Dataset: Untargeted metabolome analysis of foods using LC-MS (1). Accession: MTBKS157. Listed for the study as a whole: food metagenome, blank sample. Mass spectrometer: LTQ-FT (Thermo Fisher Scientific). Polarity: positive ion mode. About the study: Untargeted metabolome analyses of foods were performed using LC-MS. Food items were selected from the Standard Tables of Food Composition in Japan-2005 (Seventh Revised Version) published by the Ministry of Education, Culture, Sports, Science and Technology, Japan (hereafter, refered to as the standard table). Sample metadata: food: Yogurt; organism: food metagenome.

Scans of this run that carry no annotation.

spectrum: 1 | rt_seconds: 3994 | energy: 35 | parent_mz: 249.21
'100.9136' '3'
'109.9369' '1'
'114.8494' '44'
'116.9491' '10'
'124.8790' '2'
'133.0555' '1'
'134.8680' '3'
'148.8253' '2'
'173.0590' '100'
'174.8433' '12'
'191.0027' '2'
'193.0897' '3'
'204.1546' '1'
'205.1616' '3'
'208.0526' '2'
'213.1218' '6'
'221.2113' '5'
'231.0234' '16'
'236.8642' '6'
'239.7294' '3'

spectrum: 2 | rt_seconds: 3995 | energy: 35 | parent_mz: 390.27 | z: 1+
'162.9694' '2'
'211.1966' '2'
'253.1848' '3'
'255.0216' '8'
'261.1413' '4'
'267.0084' '3'
'294.1841' '2'
'302.2938' '3'
'313.1849' '2'
'315.1426' '2'
'318.2784' '3'
'327.1390' '2'
'330.2743' '6'
'336.8698' '7'
'341.3025' '100'
'346.9720' '3'
'355.2273' '45'
'358.0572' '5'
'359.0764' '9'
'372.3761' '24'
'373.1653' '24'
'373.7794' '3'

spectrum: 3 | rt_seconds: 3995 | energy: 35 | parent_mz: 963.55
'475.9118' '11'
'641.1771' '11'
'731.0680' '3'
'742.6605' '4'
'744.8272' '8'
'890.9088' '97'
'893.8127' '4'
'900.3430' '57'
'902.7256' '25'
'905.8436' '81'
'920.0092' '18'
'934.1603' '100'
'935.5456' '7'
'943.3110' '13'

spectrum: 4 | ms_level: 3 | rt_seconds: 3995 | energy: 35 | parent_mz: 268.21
'184.0587' '2'
'212.0400' '100'
'252.2094' '6'

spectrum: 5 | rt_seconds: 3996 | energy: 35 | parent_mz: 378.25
'135.1277' '12'
'148.8875' '12'
'151.1064' '8'
'165.1597' '26'
'169.0876' '20'
'179.2242' '9'
'191.0265' '14'
'192.1323' '23'
'193.2119' '10'
'236.2281' '10'
'246.2527' '7'
'272.9523' '11'
'277.3268' '11'
'288.8330' '11'
'295.1348' '31'
'311.0832' '12'
'325.2063' '18'
'329.2499' '19'
'329.8873' '8'
'337.2078' '9'
'360.1862' '96'
'360.9973' '100'

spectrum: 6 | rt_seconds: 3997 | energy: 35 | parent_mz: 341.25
'120.9926' '6'
'135.0921' '3'
'146.8830' '2'
'168.8633' '1'
'173.0363' '1'
'183.0517' '5'
'209.1590' '1'
'211.1906' '2'
'243.1104' '4'
'247.0573' '7'
'253.0369' '2'
'266.9681' '2'
'269.2724' '2'
'279.2643' '2'
'281.0865' '3'
'304.8642' '4'
'307.6653' '1'
'313.2036' '1'
'323.2278' '100'

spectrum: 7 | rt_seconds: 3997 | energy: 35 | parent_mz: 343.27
'215.0114' '1'
'307.3549' '4'
'307.9839' '1'
'325.2111' '100'
'326.1718' '1'

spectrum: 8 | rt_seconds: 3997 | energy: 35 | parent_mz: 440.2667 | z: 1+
'165.0103' '15'
'173.1984' '24'
'203.0553' '20'
'252.9453' '27'
'260.1953' '17'
'268.0556' '21'
'273.2098' '15'
'277.2487' '65'
'311.7989' '14'
'336.7970' '20'
'340.3962' '12'
'349.1148' '20'
'352.3656' '14'
'353.1741' '42'
'361.3143' '41'
'371.0026' '21'
'390.2257' '53'
'394.2003' '50'
'405.2481' '17'
'421.6725' '37'
'422.2953' '100'
'423.3575' '17'

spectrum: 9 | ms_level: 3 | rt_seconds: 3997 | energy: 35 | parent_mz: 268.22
'212.0583' '100'
'252.1861' '7'

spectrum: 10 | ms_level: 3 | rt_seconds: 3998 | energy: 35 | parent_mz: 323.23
'133.1251' '9'
'135.3203' '15'
'163.1920' '12'
'169.1477' '36'
'182.9856' '34'
'189.0498' '7'
'193.1859' '13'
'197.1102' '10'
'209.2200' '6'
'213.0210' '12'
'217.1257' '12'
'225.1055' '13'
'227.3513' '10'
'235.0506' '7'
'245.2214' '13'
'247.3062' '29'
'267.3095' '11'
'277.2986' '18'
'281.2086' '11'
'287.2419' '44'
'295.3311' '7'
'305.2582' '100'

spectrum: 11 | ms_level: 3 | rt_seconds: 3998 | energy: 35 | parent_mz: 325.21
'123.0224' '9'
'129.0539' '4'
'140.9785' '2'
'156.7609' '4'
'159.0555' '2'
'160.1360' '5'
'166.9688' '4'
'169.0145' '4'
'171.0930' '4'
'172.9236' '4'
'195.1277' '3'
'196.9300' '5'
'207.1178' '5'
'213.3529' '2'
'223.3592' '3'
'225.3226' '5'
'229.3716' '3'
'237.3199' '4'
'247.1288' '16'
'249.6396' '4'
'289.2294' '10'
'307.3641' '100'

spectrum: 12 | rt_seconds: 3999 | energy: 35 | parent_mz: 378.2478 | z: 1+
'125.0634' '22'
'133.1556' '8'
'135.0864' '8'
'149.0012' '9'
'151.1567' '10'
'163.0261' '23'
'191.0272' '22'
'195.0703' '9'
'211.1363' '14'
'216.1736' '17'
'216.9292' '9'
'285.2865' '28'
'289.0198' '26'
'290.3366' '9'
'294.1234' '8'
'306.9187' '7'
'327.1365' '8'
'337.2299' '8'
'342.9490' '38'
'360.1015' '63'
'360.9576' '100'
'363.1205' '10'

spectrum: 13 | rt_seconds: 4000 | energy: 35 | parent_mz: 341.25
'147.0159' '2'
'161.0668' '2'
'173.1235' '1'
'175.1357' '2'
'176.8825' '1'
'183.1357' '2'
'203.0768' '3'
'210.9995' '2'
'217.1920' '4'
'219.0685' '2'
'231.0854' '4'
'239.2029' '2'
'245.2484' '3'
'247.2960' '6'
'252.9458' '3'
'263.3100' '4'
'279.3504' '1'
'287.0891' '2'
'295.3501' '2'
'305.1230' '2'
'309.3417' '2'
'323.2487' '100'

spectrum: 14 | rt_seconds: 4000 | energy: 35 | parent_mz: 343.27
'247.2628' '1'
'285.1396' '1'
'297.2928' '2'
'307.2408' '3'
'325.3305' '100'
'326.2175' '1'
'329.3738' '1'

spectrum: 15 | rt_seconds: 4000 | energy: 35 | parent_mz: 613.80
'211.1061' '41'
'236.9836' '42'
'307.9619' '36'
'340.2626' '52'
'382.6541' '10'
'415.2222' '31'
'433.2466' '56'
'457.5514' '49'
'484.3897' '28'
'500.3354' '20'
'511.0817' '11'
'518.5460' '23'
'527.9481' '38'
'533.4071' '39'
'534.6553' '26'
'547.2796' '20'
'564.2843' '82'
'569.4307' '32'
'577.0076' '24'
'595.5844' '100'
'596.4778' '96'

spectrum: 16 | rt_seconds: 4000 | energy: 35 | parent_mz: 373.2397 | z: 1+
'154.9576' '8'
'171.1553' '9'
'175.0225' '9'
'251.1158' '8'
'259.2219' '13'
'265.1591' '8'
'279.1255' '18'
'281.2231' '34'
'285.2157' '17'
'303.8623' '10'
'306.1749' '19'
'310.1107' '27'
'313.0597' '10'
'324.2625' '25'
'325.2841' '10'
'327.1476' '28'
'329.3207' '34'
'331.6707' '9'
'342.1646' '13'
'354.7530' '100'
'356.3360' '10'
'359.2499' '48'

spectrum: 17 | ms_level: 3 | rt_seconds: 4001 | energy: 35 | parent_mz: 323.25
'166.9360' '10'
'168.9951' '45'
'173.1483' '18'
'191.2808' '22'
'193.1043' '20'
'195.0312' '16'
'197.1932' '26'
'201.1590' '12'
'205.3884' '13'
'211.1350' '26'
'217.2854' '23'
'229.2034' '11'
'241.2310' '21'
'243.2260' '10'
'244.9714' '17'
'247.1701' '20'
'253.2144' '38'
'281.2175' '21'
'287.1877' '12'
'303.4534' '23'
'305.1894' '100'
'307.1970' '12'

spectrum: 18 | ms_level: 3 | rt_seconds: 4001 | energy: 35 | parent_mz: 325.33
'106.7561' '3'
'116.8388' '3'
'128.9671' '10'
'137.0237' '7'
'142.5084' '4'
'145.1105' '6'
'151.2523' '4'
'182.8925' '13'
'187.0456' '3'
'209.0018' '5'
'211.0722' '5'
'213.4976' '3'
'225.2016' '5'
'228.9190' '4'
'242.8016' '2'
'245.5373' '4'
'247.3423' '37'
'251.1360' '4'
'269.1472' '4'
'279.2274' '2'
'280.9885' '4'
'307.3460' '100'

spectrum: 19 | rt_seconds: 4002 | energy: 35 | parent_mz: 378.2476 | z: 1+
'135.0487' '7'
'140.8674' '9'
'142.8930' '7'
'173.0598' '9'
'179.1558' '15'
'187.0640' '8'
'188.9326' '9'
'203.1637' '34'
'206.1332' '11'
'257.0648' '8'
'258.7826' '8'
'263.2858' '21'
'275.1409' '11'
'276.9819' '7'
'287.6915' '7'
'300.9526' '9'
'311.1628' '13'
'329.2451' '17'
'337.2855' '21'
'342.9579' '58'
'360.2272' '54'
'361.0949' '100'

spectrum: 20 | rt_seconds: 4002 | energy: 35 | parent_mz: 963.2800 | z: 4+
'919.4125' '18'
'933.9876' '32'
'1037.0251' '14'
'1137.1340' '27'
'1207.2888' '33'
'1898.9843' '33'
'1902.7758' '100'
'1914.4427' '11'
'1949.0148' '21'
'1951.1278' '10'
'1959.4672' '26'
'1965.2155' '10'
'1967.1727' '21'
'1969.9031' '16'
'1970.8092' '49'
'1973.2238' '40'
'1973.8837' '47'
'1980.7924' '13'
'1983.6702' '11'
'1987.0731' '11'
'1991.8109' '13'
'1994.6583' '19'

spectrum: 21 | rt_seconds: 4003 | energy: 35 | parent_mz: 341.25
'133.1247' '2'
'146.8958' '2'
'173.0401' '4'
'187.2134' '1'
'197.1403' '1'
'200.9799' '1'
'225.1881' '1'
'241.2369' '2'
'255.1191' '2'
'257.2103' '2'
'267.1240' '1'
'271.3118' '2'
'281.2477' '3'
'283.1276' '1'
'284.8472' '1'
'295.2144' '2'
'299.2284' '3'
'299.9414' '2'
'305.3011' '7'
'318.7413' '1'
'323.2600' '100'
'331.9584' '1'

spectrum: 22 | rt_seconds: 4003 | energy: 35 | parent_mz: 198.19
'78.9616' '19'
'81.0524' '49'
'82.8926' '92'
'85.0851' '23'
'85.9872' '32'
'95.0571' '93'
'96.9908' '95'
'99.9948' '14'
'106.1014' '18'
'107.0493' '84'
'111.0266' '49'
'114.0457' '29'
'116.1375' '18'
'120.9903' '85'
'123.9167' '24'
'128.0274' '31'
'142.1630' '30'
'156.1140' '65'
'162.8411' '17'
'177.0717' '20'
'180.1270' '100'
'186.2052' '20'

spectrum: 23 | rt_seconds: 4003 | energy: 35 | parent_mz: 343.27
'145.0788' '3'
'148.8543' '1'
'152.8949' '1'
'188.8657' '1'
'207.1438' '1'
'294.1561' '4'
'297.1890' '1'
'298.1346' '2'
'325.3460' '100'

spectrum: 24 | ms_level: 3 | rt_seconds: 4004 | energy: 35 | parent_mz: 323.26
'106.9626' '15'
'121.0108' '21'
'134.9929' '20'
'169.2603' '16'
'170.9846' '7'
'180.8890' '13'
'183.2328' '23'
'187.2508' '8'
'193.1710' '13'
'197.0433' '14'
'199.3275' '7'
'205.4216' '12'
'207.1155' '10'
'213.5767' '12'
'219.5438' '9'
'235.0406' '8'
'245.3213' '47'
'247.5243' '27'
'253.0997' '9'
'287.0782' '15'
'295.3574' '24'
'305.3870' '100'

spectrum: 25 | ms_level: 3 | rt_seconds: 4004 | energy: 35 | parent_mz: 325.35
'109.1424' '6'
'117.1086' '10'
'129.0754' '5'
'149.2404' '6'
'155.1039' '10'
'159.0287' '9'
'162.9722' '4'
'168.9982' '13'
'183.0394' '13'
'185.1454' '4'
'196.6211' '5'
'198.9728' '7'
'211.1074' '11'
'223.3484' '5'
'227.1907' '5'
'236.9575' '4'
'247.4289' '35'
'265.2187' '7'
'283.4190' '11'
'289.2109' '4'
'297.2407' '4'
'307.2724' '100'

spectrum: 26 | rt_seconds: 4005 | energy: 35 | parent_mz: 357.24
'225.1868' '1'
'245.2747' '3'
'283.1679' '2'
'285.2969' '2'
'303.3502' '2'
'312.2949' '1'
'321.2608' '9'
'339.2450' '100'
'340.1380' '1'

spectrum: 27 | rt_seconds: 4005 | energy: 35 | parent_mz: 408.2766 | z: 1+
'122.9512' '10'
'156.9230' '8'
'179.1407' '10'
'184.9579' '13'
'211.2042' '16'
'311.3864' '15'
'320.6887' '6'
'321.2956' '27'
'323.7413' '29'
'332.3842' '7'
'334.1302' '12'
'338.1351' '8'
'347.8724' '30'
'359.2441' '50'
'362.3404' '33'
'368.4383' '46'
'376.1754' '6'
'380.3210' '31'
'390.2443' '100'
'391.1744' '52'

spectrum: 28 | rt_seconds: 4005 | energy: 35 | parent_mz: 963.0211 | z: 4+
'919.3962' '100'
'934.1711' '80'
'1037.0173' '62'
'1137.3063' '82'
'1195.5745' '29'
'1207.3337' '49'
'1350.1416' '31'
'1839.2260' '67'
'1895.9031' '65'
'1906.2345' '71'
'1908.1565' '33'
'1913.1659' '32'
'1949.2708' '70'
'1953.0129' '32'
'1965.9840' '32'
'1975.2230' '52'
'1980.9651' '51'
'1988.3134' '64'
'1991.4758' '30'
'1993.8749' '79'
'1995.8406' '89'
'1998.0443' '53'

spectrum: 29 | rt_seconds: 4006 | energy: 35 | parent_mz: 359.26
'120.9937' '2'
'187.1037' '1'
'211.1262' '2'
'213.1271' '2'
'243.2286' '2'
'253.1899' '3'
'255.1985' '1'
'259.1817' '1'
'265.1776' '2'
'292.0533' '1'
'296.2456' '2'
'299.0211' '2'
'309.0265' '3'
'310.1110' '2'
'313.2619' '3'
'317.3127' '2'
'323.3649' '13'
'324.2681' '2'
'328.2371' '4'
'331.9912' '2'
'341.2227' '100'
'342.2370' '4'

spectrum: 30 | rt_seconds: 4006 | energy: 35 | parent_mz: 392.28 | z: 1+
'129.0949' '7'
'137.1283' '13'
'149.0425' '68'
'150.0899' '51'
'151.0987' '8'
'166.9782' '14'
'183.2193' '22'
'196.0181' '13'
'260.3101' '24'
'277.9695' '6'
'279.0624' '44'
'279.9658' '73'
'291.1832' '9'
'301.3637' '9'
'320.1748' '8'
'325.1952' '11'
'329.1717' '9'
'343.1763' '100'
'357.0078' '27'
'374.1898' '65'
'375.0573' '62'
'383.4514' '9'

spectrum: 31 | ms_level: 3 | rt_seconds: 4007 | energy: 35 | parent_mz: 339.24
'119.1185' '2'
'121.0143' '4'
'147.1464' '3'
'159.1880' '6'
'171.1067' '13'
'186.9248' '3'
'188.9946' '2'
'194.2920' '1'
'222.0889' '2'
'241.2858' '4'
'243.1884' '3'
'245.5575' '3'
'267.3950' '3'
'303.2554' '7'
'311.3539' '1'
'321.2984' '100'

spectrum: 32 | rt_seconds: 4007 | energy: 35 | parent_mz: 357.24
'267.1070' '1'
'269.1797' '1'
'283.0995' '1'
'297.1207' '2'
'303.3545' '1'
'311.2141' '1'
'316.1487' '2'
'321.1805' '12'
'339.2328' '100'
'340.1521' '1'

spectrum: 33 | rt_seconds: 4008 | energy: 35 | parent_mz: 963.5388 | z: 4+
'576.2182' '8'
'933.8812' '15'
'1036.8593' '9'
'1137.0862' '15'
'1207.4767' '14'
'1350.1786' '7'
'1702.7916' '6'
'1887.1483' '8'
'1894.2633' '7'
'1903.6580' '42'
'1910.0911' '17'
'1917.5543' '7'
'1920.1151' '8'
'1922.8475' '7'
'1948.9885' '27'
'1958.9657' '100'
'1963.2660' '12'
'1976.7391' '7'
'1980.6444' '27'
'1994.6442' '72'
'1996.2854' '8'
'1999.6801' '10'

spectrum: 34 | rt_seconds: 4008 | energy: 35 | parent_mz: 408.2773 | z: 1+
'166.1620' '9'
'171.1556' '8'
'178.9861' '7'
'235.2315' '6'
'257.1739' '6'
'260.8726' '7'
'269.2576' '8'
'278.8120' '6'
'285.2805' '12'
'295.1001' '9'
'311.3569' '7'
'327.3975' '6'
'337.2484' '7'
'341.2606' '17'
'343.0768' '15'
'355.2679' '10'
'359.2184' '28'
'366.8212' '10'
'372.1371' '50'
'376.8080' '15'
'391.3579' '100'
'399.2196' '16'

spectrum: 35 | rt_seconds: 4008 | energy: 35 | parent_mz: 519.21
'169.1472' '26'
'211.0730' '15'
'281.2524' '23'
'285.1371' '23'
'286.1992' '34'
'317.1342' '19'
'334.2516' '39'
'379.0529' '63'
'388.0818' '58'
'404.2727' '89'
'444.5000' '27'
'451.4374' '60'
'460.4371' '50'
'472.9578' '38'
'482.7584' '52'
'483.9315' '45'
'501.3231' '100'

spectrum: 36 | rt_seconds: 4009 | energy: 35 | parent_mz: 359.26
'116.9854' '2'
'219.0655' '1'
'247.0953' '3'
'251.1106' '4'
'267.2247' '1'
'287.1764' '2'
'295.3583' '3'
'305.3644' '1'
'310.2888' '2'
'317.3745' '4'
'324.2486' '1'
'341.2715' '100'
'342.2337' '4'

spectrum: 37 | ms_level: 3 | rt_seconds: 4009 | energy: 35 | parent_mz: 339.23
'97.0149' '4'
'113.0515' '1'
'131.1260' '1'
'132.8979' '1'
'148.7748' '1'
'170.9201' '2'
'189.3408' '1'
'195.0997' '2'
'199.2332' '3'
'203.3554' '2'
'215.1296' '4'
'227.3560' '2'
'239.1668' '1'
'245.0971' '10'
'251.1909' '2'
'255.3645' '1'
'293.3154' '2'
'294.8341' '1'
'297.5514' '2'
'301.3012' '1'
'303.3553' '7'
'321.3807' '100'

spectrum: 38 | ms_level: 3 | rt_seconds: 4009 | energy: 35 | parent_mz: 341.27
'121.1717' '4'
'144.8583' '5'
'149.1014' '7'
'163.0887' '3'
'168.9198' '7'
'183.0395' '4'
'199.2217' '3'
'201.0818' '9'
'210.0387' '2'
'211.2920' '3'
'213.0488' '6'
'221.2623' '2'
'233.2207' '3'
'245.4863' '6'
'247.3116' '7'
'251.4833' '2'
'280.8434' '3'
'294.9349' '4'
'299.9564' '6'
'312.9527' '2'
'323.2241' '100'
'325.9496' '7'

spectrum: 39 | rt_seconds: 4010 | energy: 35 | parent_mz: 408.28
'123.1220' '13'
'135.1716' '14'
'136.9745' '11'
'213.0864' '15'
'223.1648' '14'
'265.2150' '24'
'267.3179' '14'
'271.2600' '14'
'285.0647' '20'
'323.2551' '11'
'337.2870' '40'
'341.1037' '52'
'343.2170' '13'
'350.1445' '37'
'351.1140' '17'
'355.2697' '19'
'359.0300' '33'
'362.3198' '11'
'372.3472' '23'
'377.1171' '14'
'390.2229' '100'
'391.2810' '77'

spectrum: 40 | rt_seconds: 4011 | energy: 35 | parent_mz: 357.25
'213.0522' '1'
'263.2091' '1'
'269.2100' '1'
'297.2981' '2'
'316.0076' '1'
'321.2244' '11'
'339.2920' '100'
'346.0649' '2'

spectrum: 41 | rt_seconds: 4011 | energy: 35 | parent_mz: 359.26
'125.0087' '1'
'167.0672' '1'
'212.0485' '1'
'215.1949' '1'
'219.0898' '2'
'228.9380' '1'
'238.9741' '1'
'251.2540' '12'
'255.1652' '3'
'259.9875' '2'
'265.2260' '3'
'266.8508' '1'
'296.3142' '2'
'297.2110' '2'
'308.0731' '2'
'310.2000' '3'
'313.3152' '5'
'323.3593' '9'
'335.6599' '2'
'339.3203' '3'
'341.2334' '100'
'342.2831' '2'

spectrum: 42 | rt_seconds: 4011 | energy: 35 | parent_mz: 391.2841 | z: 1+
'148.9869' '100'
'149.9480' '56'
'166.8635' '27'
'167.9068' '26'
'181.1410' '8'
'183.1368' '7'
'204.9157' '7'
'260.2343' '35'
'260.8788' '30'
'280.0770' '56'
'290.3335' '9'
'304.1057' '8'
'333.3357' '7'
'339.0867' '9'
'343.1540' '68'
'346.3951' '17'
'351.3983' '15'
'356.9467' '22'
'369.7488' '14'
'374.2537' '100'
'375.2163' '10'
'383.3503' '9'

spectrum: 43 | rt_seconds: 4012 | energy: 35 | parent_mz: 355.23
'138.9145' '3'
'158.9585' '1'
'177.1430' '1'
'199.0718' '2'
'207.1921' '6'
'210.8903' '1'
'222.9343' '1'
'231.0056' '1'
'273.7916' '1'
'277.1420' '1'
'281.0276' '5'
'295.3303' '3'
'309.2741' '2'
'313.7648' '34'
'327.1596' '3'
'331.8841' '3'
'337.3351' '100'
'338.1287' '2'

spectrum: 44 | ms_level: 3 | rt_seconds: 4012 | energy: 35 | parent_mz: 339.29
'159.0180' '3'
'173.1691' '4'
'175.1386' '2'
'187.0725' '6'
'201.1404' '3'
'205.1754' '2'
'207.0259' '2'
'227.0541' '1'
'229.2213' '3'
'230.9965' '3'
'235.4872' '2'
'237.2277' '3'
'241.0739' '5'
'270.1455' '2'
'281.1823' '1'
'303.4290' '7'
'305.5329' '1'
'311.4970' '6'
'321.3596' '100'

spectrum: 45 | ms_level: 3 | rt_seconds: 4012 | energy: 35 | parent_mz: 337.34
'105.0560' '9'
'110.9929' '7'
'113.0496' '21'
'119.3584' '16'
'121.0137' '8'
'153.2531' '7'
'158.7414' '10'
'161.0438' '16'
'173.0398' '9'
'175.4090' '8'
'180.8775' '8'
'187.1557' '5'
'195.1196' '8'
'199.1393' '6'
'241.3013' '30'
'243.1522' '21'
'245.4354' '7'
'279.1109' '9'
'295.2194' '9'
'301.3028' '22'
'309.5632' '11'
'319.3224' '100'

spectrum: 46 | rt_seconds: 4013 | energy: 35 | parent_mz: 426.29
'209.1880' '29'
'226.2582' '23'
'238.9856' '18'
'291.2805' '15'
'300.9420' '18'
'304.8290' '12'
'311.2685' '31'
'320.9159' '18'
'332.2992' '37'
'342.4172' '20'
'351.0119' '20'
'353.2918' '27'
'363.2570' '14'
'365.3376' '14'
'379.3656' '13'
'380.2711' '13'
'384.9589' '55'
'391.1709' '73'
'403.4023' '20'
'407.6914' '85'
'408.3631' '100'
'409.3304' '43'

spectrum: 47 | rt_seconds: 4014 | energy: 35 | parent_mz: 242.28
'70.9937' '14'
'96.0089' '3'
'114.0190' '3'
'124.1644' '1'
'130.0826' '100'
'153.0154' '2'
'159.9696' '2'
'170.0379' '2'
'177.0834' '2'
'196.2370' '3'
'198.0095' '1'
'200.9211' '10'
'212.1890' '3'
'224.1293' '17'
'225.1257' '4'

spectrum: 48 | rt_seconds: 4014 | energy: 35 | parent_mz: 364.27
'133.0776' '6'
'135.0012' '13'
'164.9532' '3'
'184.9647' '12'
'195.2379' '4'
'203.0968' '9'
'232.9445' '5'
'233.8641' '4'
'245.2208' '21'
'253.0286' '8'
'267.3349' '5'
'275.0853' '4'
'280.8976' '4'
'283.6873' '5'
'301.3489' '3'
'305.2103' '100'
'315.3147' '13'
'329.2011' '9'
'329.9218' '6'
'346.1868' '77'
'347.1996' '73'
'352.2710' '11'

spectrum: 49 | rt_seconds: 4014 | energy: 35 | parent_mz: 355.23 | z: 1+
'150.9174' '2'
'171.0366' '2'
'204.9188' '1'
'240.9845' '2'
'242.1207' '1'
'243.2435' '2'
'267.1219' '3'
'269.0483' '3'
'272.2640' '1'
'285.0171' '2'
'293.2553' '2'
'308.8705' '3'
'310.8055' '2'
'313.8061' '23'
'319.2525' '5'
'331.7946' '4'
'337.2391' '100'
'337.9325' '4'
'348.7566' '3'

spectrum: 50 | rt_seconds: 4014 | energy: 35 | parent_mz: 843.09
'490.3849' '32'
'598.0905' '55'
'602.9297' '27'
'795.8580' '37'
'824.3972' '100'
'828.2390' '14'

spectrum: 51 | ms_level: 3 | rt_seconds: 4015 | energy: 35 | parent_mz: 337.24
'133.1063' '14'
'144.9357' '3'
'159.2185' '11'
'164.9782' '4'
'169.0887' '3'
'173.0721' '5'
'176.9820' '4'
'180.9610' '6'
'201.3510' '5'
'207.1112' '4'
'224.6819' '8'
'241.4743' '4'
'243.1435' '5'
'253.1685' '4'
'255.1601' '5'
'281.2526' '4'
'292.3940' '9'
'293.2560' '4'
'295.0187' '10'
'301.1529' '11'
'309.4265' '16'
'319.3629' '100'

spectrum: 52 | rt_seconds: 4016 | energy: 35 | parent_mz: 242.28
'70.9304' '9'
'98.0414' '2'
'130.0861' '100'
'136.1528' '1'
'154.0482' '3'
'200.2286' '4'
'200.9967' '12'
'218.8154' '1'
'220.9499' '2'
'224.2219' '21'

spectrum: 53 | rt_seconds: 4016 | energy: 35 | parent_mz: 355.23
'151.0648' '3'
'156.9637' '2'
'161.0129' '3'
'170.7928' '2'
'173.1725' '1'
'200.8795' '1'
'201.9880' '1'
'225.1414' '3'
'234.8701' '2'
'243.1205' '5'
'255.2247' '3'
'261.2113' '1'
'285.0155' '2'
'294.1980' '2'
'295.2505' '5'
'297.2823' '2'
'301.0574' '2'
'314.0645' '24'
'319.2481' '7'
'327.2663' '1'
'331.8985' '3'
'337.2836' '100'

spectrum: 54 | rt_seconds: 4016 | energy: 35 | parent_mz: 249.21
'100.9691' '4'
'114.9730' '23'
'116.8436' '9'
'135.0673' '2'
'147.1297' '2'
'158.8546' '2'
'168.9601' '2'
'172.8679' '100'
'174.8167' '5'
'182.0139' '1'
'189.1487' '1'
'190.9100' '7'
'203.1505' '3'
'213.1722' '6'
'220.9328' '3'
'231.0488' '14'

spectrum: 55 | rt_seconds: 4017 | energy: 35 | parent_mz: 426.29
'185.0302' '13'
'191.2072' '7'
'229.0416' '20'
'299.1943' '7'
'308.3651' '11'
'326.3218' '8'
'335.1327' '5'
'336.3275' '13'
'339.0862' '25'
'341.2440' '6'
'348.2337' '9'
'351.3035' '6'
'363.4085' '6'
'373.1424' '10'
'385.0428' '26'
'391.0336' '9'
'394.2347' '5'
'397.2986' '21'
'407.4948' '57'
'408.2712' '100'
'416.7154' '23'
'419.3829' '6'

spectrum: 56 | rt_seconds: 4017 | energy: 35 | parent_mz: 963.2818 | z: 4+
'919.3419' '7'
'933.9158' '18'
'1036.7063' '9'
'1137.3044' '10'
'1293.2120' '7'
'1770.8158' '16'
'1884.8270' '10'
'1928.1703' '32'
'1940.9149' '7'
'1948.4030' '9'
'1952.5763' '9'
'1956.2106' '11'
'1966.8148' '13'
'1970.0548' '8'
'1973.5082' '8'
'1980.8068' '7'
'1981.6417' '11'
'1983.9231' '8'
'1987.3588' '8'
'1991.0897' '100'
'1997.2957' '19'
'1998.3265' '20'

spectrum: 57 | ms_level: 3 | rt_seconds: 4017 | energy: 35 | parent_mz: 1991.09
'1894.6833' '11'
'1900.5989' '9'
'1916.3716' '9'
'1923.0105' '13'
'1930.7126' '59'
'1932.7551' '11'
'1934.4763' '7'
'1956.4216' '27'
'1967.2437' '70'
'1968.9233' '22'
'1971.1987' '19'
'1972.6074' '37'
'1973.7769' '36'
'1976.1731' '24'
'1978.2188' '13'
'1979.5950' '68'
'1980.4502' '43'
'1982.2559' '100'
'1983.4597' '15'
'1985.4500' '7'
'1987.0056' '99'
'1989.5293' '20'

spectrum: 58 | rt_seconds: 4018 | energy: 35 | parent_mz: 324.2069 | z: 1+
'212.2177' '3'
'268.1368' '100'

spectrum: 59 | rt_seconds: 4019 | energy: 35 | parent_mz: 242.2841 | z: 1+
'71.0174' '14'
'114.0069' '2'
'130.0258' '100'
'164.0466' '4'
'167.8524' '4'
'171.8634' '2'
'183.0015' '3'
'198.2117' '1'
'201.0951' '5'
'210.2013' '4'
'211.1942' '3'
'224.1243' '7'

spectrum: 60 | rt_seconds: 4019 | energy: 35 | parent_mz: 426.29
'212.8975' '41'
'266.1514' '29'
'281.1479' '11'
'319.2773' '26'
'321.2886' '34'
'333.9395' '46'
'337.2756' '43'
'340.0896' '47'
'351.1156' '49'
'352.2261' '9'
'357.4108' '16'
'365.1288' '26'
'380.3567' '13'
'382.3463' '56'
'383.3196' '18'
'385.7371' '23'
'391.0064' '7'
'394.7838' '41'
'407.4905' '16'
'408.4056' '100'
